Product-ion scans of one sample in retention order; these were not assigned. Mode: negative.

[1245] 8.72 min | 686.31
idx,Ion m/z,intensity
1,126.91,100
2,312.29,40
3,497.28,40

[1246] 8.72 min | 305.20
idx,Ion m/z,intensity
1,196.11,8
2,219.09,100
3,220.08,7
4,289.17,40
5,290.17,19
6,305.20,29

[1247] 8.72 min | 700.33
idx,Ion m/z,intensity
1,126.91,17
2,264.99,14
3,305.00,19
4,312.29,100
5,313.29,38
6,456.27,13
7,477.27,13
8,516.28,20
9,641.57,90
10,642.58,20

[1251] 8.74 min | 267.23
idx,Ion m/z,intensity
1,206.16,43
2,267.23,100

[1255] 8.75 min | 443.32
idx,Ion m/z,intensity
1,112.99,15
2,365.17,22
3,443.32,100

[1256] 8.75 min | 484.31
idx,Ion m/z,intensity
1,115.02,29
2,145.03,23
3,312.29,100
4,313.29,42

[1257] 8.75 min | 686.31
idx,Ion m/z,intensity
1,126.91,77
2,312.29,69
3,641.57,100
4,642.57,51

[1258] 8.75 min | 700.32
idx,Ion m/z,intensity
1,126.90,31
2,264.99,9
3,305.04,9
4,312.29,100
5,313.29,7
6,427.28,9
7,456.27,13
8,476.27,17
9,477.28,8
10,496.28,10
11,497.26,10
12,516.29,10
13,517.28,8
14,641.58,53
15,642.57,17

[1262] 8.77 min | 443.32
idx,Ion m/z,intensity
1,112.99,23
2,365.16,18
3,426.14,14
4,443.31,100

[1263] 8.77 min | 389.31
idx,Ion m/z,intensity
1,329.29,100

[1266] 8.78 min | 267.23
idx,Ion m/z,intensity
1,206.16,13
2,267.23,100

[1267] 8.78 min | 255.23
idx,Ion m/z,intensity
1,255.23,100

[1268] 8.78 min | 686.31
idx,Ion m/z,intensity
1,126.90,100
2,312.29,34
3,313.29,34
4,476.27,41
5,641.57,38

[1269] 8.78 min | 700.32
idx,Ion m/z,intensity
1,126.90,10
2,306.01,12
3,312.29,100
4,313.29,22
5,456.27,8
6,457.27,9
7,476.27,19
8,496.28,20
9,516.29,11
10,516.30,7
11,517.29,10
12,536.74,7
13,641.57,42
14,642.57,31
15,643.06,7

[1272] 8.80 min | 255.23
idx,Ion m/z,intensity
1,255.23,100

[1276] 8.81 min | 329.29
idx,Ion m/z,intensity
1,311.28,11
2,312.27,3
3,313.26,6
4,314.26,4
5,329.25,3
6,329.29,100

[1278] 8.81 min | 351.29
idx,Ion m/z,intensity
1,181.16,21
2,219.09,26
3,255.23,23
4,289.17,29
5,305.20,72
6,306.20,35
7,334.31,32
8,351.29,100

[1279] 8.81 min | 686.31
idx,Ion m/z,intensity
1,126.88,41
2,126.91,100
3,312.30,57
4,318.88,33
5,456.27,39
6,521.27,33
7,641.58,33

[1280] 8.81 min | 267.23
idx,Ion m/z,intensity
1,267.23,100

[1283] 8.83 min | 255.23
idx,Ion m/z,intensity
1,237.22,4
2,255.23,100

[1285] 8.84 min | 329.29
idx,Ion m/z,intensity
1,287.24,4
2,311.28,3
3,312.28,3
4,313.26,9
5,329.29,100

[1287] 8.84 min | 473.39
idx,Ion m/z,intensity
1,291.17,20
2,473.38,100

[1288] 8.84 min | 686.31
idx,Ion m/z,intensity
1,126.90,72
2,312.29,100
3,517.30,49
4,641.58,51
5,642.57,59

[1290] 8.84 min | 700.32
idx,Ion m/z,intensity
1,108.32,5
2,264.99,9
3,305.01,6
4,312.29,100
5,313.29,23
6,427.28,6
7,436.26,5
8,456.26,10
9,476.28,11
10,477.28,5
11,496.28,15
12,497.28,9
13,516.29,14
14,517.29,7
15,560.28,7
16,641.57,31
17,642.58,17

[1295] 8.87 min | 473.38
idx,Ion m/z,intensity
1,412.30,10
2,473.39,100

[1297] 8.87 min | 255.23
idx,Ion m/z,intensity
1,255.23,100

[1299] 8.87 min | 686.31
idx,Ion m/z,intensity
1,126.90,100
2,230.83,51
3,461.06,36
4,641.57,66

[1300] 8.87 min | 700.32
idx,Ion m/z,intensity
1,126.91,20
2,305.00,11
3,312.29,100
4,313.29,20
5,314.30,8
6,476.27,17
7,477.27,21
8,496.28,10
9,516.28,13
10,540.27,14
11,641.53,12
12,641.57,90
13,642.57,19

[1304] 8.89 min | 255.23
idx,Ion m/z,intensity
1,237.22,1
2,255.20,1
3,255.23,100

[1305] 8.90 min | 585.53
idx,Ion m/z,intensity
1,255.23,100
2,256.24,14

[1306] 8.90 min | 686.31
idx,Ion m/z,intensity
1,126.90,54
2,271.22,56
3,476.27,76
4,496.28,53
5,520.82,59
6,641.57,86
7,642.58,53
8,686.47,100

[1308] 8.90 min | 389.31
idx,Ion m/z,intensity
1,327.27,100

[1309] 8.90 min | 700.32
idx,Ion m/z,intensity
1,126.90,19
2,305.00,22
3,312.29,100
4,313.30,26
5,436.26,10
6,456.27,9
7,476.27,22
8,496.28,12
9,516.29,24
10,517.30,12
11,641.57,60
12,642.57,26

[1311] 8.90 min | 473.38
idx,Ion m/z,intensity
1,126.90,13
2,220.09,13
3,457.36,23
4,473.39,100

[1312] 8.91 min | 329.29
idx,Ion m/z,intensity
1,311.27,8
2,313.25,3
3,313.26,4
4,329.29,100

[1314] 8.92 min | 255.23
idx,Ion m/z,intensity
1,237.22,1
2,255.23,100

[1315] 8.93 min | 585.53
idx,Ion m/z,intensity
1,255.23,100
2,256.24,14

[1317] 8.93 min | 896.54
idx,Ion m/z,intensity
1,255.23,100
2,256.24,11

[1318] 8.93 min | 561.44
idx,Ion m/z,intensity
1,126.91,2
2,255.23,100
3,256.24,18
4,305.20,5

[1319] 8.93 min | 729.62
idx,Ion m/z,intensity
1,126.90,3
2,255.23,100
3,256.24,12
4,473.39,5

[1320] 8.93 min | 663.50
idx,Ion m/z,intensity
1,126.90,8
2,255.23,100
3,256.24,21
4,407.12,3
5,407.27,53
6,408.27,17
7,409.27,7
8,617.48,4
9,618.47,4
10,655.90,4

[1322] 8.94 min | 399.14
idx,Ion m/z,intensity
1,355.15,100

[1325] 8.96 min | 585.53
idx,Ion m/z,intensity
1,255.23,100
2,256.24,17

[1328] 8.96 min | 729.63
idx,Ion m/z,intensity
1,126.91,3
2,255.23,100
3,256.24,11
4,473.38,4
5,474.39,2

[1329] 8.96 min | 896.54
idx,Ion m/z,intensity
1,126.91,3
2,255.23,100
3,256.24,19

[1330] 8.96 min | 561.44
idx,Ion m/z,intensity
1,255.23,100
2,256.24,18
3,305.20,4

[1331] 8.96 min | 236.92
idx,Ion m/z,intensity
1,236.92,100

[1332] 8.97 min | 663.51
idx,Ion m/z,intensity
1,255.23,100
2,256.24,7
3,363.18,7
4,389.25,4
5,406.28,4
6,407.27,65
7,408.27,19
8,409.26,5
9,617.48,5

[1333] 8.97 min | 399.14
idx,Ion m/z,intensity
1,355.15,100

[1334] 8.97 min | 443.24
idx,Ion m/z,intensity
1,365.17,100

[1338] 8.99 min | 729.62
idx,Ion m/z,intensity
1,126.91,7
2,255.20,3
3,255.23,100
4,256.24,14
5,473.38,7

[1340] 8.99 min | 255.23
idx,Ion m/z,intensity
1,237.22,1
2,255.23,100

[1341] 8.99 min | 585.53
idx,Ion m/z,intensity
1,255.23,100
2,256.24,14

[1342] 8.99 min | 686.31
idx,Ion m/z,intensity
1,126.90,62
2,312.29,61
3,476.26,34
4,641.57,100
5,642.57,31

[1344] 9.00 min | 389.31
idx,Ion m/z,intensity
1,329.29,100

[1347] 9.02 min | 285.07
idx,Ion m/z,intensity
1,221.07,7
2,285.07,100

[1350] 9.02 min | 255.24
idx,Ion m/z,intensity
1,237.22,1
2,238.23,1
3,255.23,100

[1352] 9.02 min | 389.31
idx,Ion m/z,intensity
1,330.28,100

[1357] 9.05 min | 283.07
idx,Ion m/z,intensity
1,282.25,5
2,283.07,100

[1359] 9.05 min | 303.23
idx,Ion m/z,intensity
1,219.09,9
2,255.23,6
3,256.24,82
4,303.23,100

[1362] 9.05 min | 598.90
idx,Ion m/z,intensity
1,126.91,100
2,255.23,23
3,533.33,17

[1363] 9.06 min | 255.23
idx,Ion m/z,intensity
1,237.22,1
2,255.23,100

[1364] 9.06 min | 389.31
idx,Ion m/z,intensity
1,329.29,100

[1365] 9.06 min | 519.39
idx,Ion m/z,intensity
1,126.90,56
2,473.39,100
3,474.38,52

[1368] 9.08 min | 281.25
idx,Ion m/z,intensity
1,281.25,100

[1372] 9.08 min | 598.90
idx,Ion m/z,intensity
1,126.90,63
2,255.23,41
3,269.25,67
4,517.18,47
5,533.35,100
6,534.35,39

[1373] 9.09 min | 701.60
idx,Ion m/z,intensity
1,126.90,10
2,264.99,12
3,312.29,67
4,313.30,12
5,426.28,8
6,456.27,9
7,476.27,10
8,477.27,10
9,496.28,6
10,497.29,6
11,516.29,26
12,517.29,6
13,540.27,8
14,641.57,100
15,642.58,63
16,643.58,15
17,701.54,6

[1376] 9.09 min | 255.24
idx,Ion m/z,intensity
1,162.81,1
2,237.22,1
3,238.23,1
4,255.12,1
5,255.23,100

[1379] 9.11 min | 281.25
idx,Ion m/z,intensity
1,113.16,1
2,281.25,100

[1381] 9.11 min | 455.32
idx,Ion m/z,intensity
1,390.26,29
2,407.27,37
3,408.26,35
4,413.27,17
5,455.32,100

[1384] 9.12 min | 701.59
idx,Ion m/z,intensity
1,126.90,12
2,227.20,8
3,264.99,13
4,312.29,100
5,313.30,25
6,314.29,9
7,408.48,7
8,456.27,15
9,476.27,11
10,477.27,11
11,496.28,15
12,517.28,9
13,517.29,9
14,641.57,100
15,642.57,43
16,643.57,15
17,655.43,24
18,656.42,22

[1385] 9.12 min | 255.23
idx,Ion m/z,intensity
1,255.23,100
2,256.24,19
3,257.24,1

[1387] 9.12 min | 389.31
idx,Ion m/z,intensity
1,329.29,100

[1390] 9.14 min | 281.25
idx,Ion m/z,intensity
1,281.25,100

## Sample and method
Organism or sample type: Asparagopsis taxiformis
Instrument: Bruker timsTOF
Run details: time: Summer; sampling year: 2021; material: gametophyte thalli; month: 8; site: Shikmona
Title: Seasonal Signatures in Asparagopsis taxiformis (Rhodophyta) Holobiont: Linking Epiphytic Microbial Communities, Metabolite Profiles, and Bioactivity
